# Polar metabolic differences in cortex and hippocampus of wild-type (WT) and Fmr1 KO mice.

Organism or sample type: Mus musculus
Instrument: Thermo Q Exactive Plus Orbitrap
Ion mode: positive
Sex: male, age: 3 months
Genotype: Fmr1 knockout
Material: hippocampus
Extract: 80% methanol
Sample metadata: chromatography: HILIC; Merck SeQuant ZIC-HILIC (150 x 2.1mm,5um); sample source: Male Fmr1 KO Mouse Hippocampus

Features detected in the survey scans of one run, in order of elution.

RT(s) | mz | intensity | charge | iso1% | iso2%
455 | 127.050 | 4.7e5 | - | - | -
455 | 255.107 | 3.8e5 | - | - | -
455 | 389.104 | 3.0e5 | - | - | -
455 | 234.108 | 2.4e5 | - | - | -
455 | 174.040 | 2.0e5 | - | - | -
455 | 372.083 | 1.9e5 | - | - | -
455 | 93.055 | 1.6e5 | - | - | -
455 | 222.998 | 1.6e5 | - | - | -
455 | 242.126 | 1.1e5 | - | - | -
456 | 201.016 | 1.0e6 | - | - | -
456 | 275.135 | 2.8e5 | - | - | -
456 | 378.150 | 2.6e5 | - | - | -
456 | 360.140 | 2.5e5 | - | - | -
456 | 163.060 | 2.1e5 | - | - | -
456 | 236.113 | 2.1e5 | - | - | -
456 | 395.159 | 2.1e5 | - | - | -
456 | 350.120 | 2.1e5 | - | - | -
456 | 298.097 | 2.0e5 | - | - | -
456 | 213.016 | 1.4e5 | - | - | -
456 | 111.044 | 1.3e5 | - | - | -
458 | 340.198 | 4.3e5 | - | - | -
458 | 293.063 | 3.1e5 | - | - | -
458 | 639.902 | 2.7e5 | - | - | -
458 | 147.076 | 2.2e5 | - | - | -
458 | 220.064 | 2.1e5 | - | - | -
458 | 229.118 | 1.7e5 | - | - | -
458 | 140.995 | 1.6e5 | - | - | -
458 | 304.150 | 1.1e5 | - | - | -
458 | 254.080 | 1.1e5 | - | - | -
459 | 187.108 | 4.4e5 | - | - | -
459 | 204.123 | 2.6e5 | - | - | -
459 | 839.447 | 2.3e5 | - | - | -
459 | 401.214 | 2.3e5 | - | - | -
459 | 779.630 | 2.0e5 | - | - | -
459 | 400.132 | 1.8e5 | - | - | -
459 | 297.671 | 1.5e5 | - | - | -
459 | 231.134 | 1.3e5 | - | - | -
459 | 270.119 | 1.1e5 | - | - | -
461 | 488.235 | 3.8e5 | - | - | -
461 | 263.074 | 3.3e5 | - | - | -
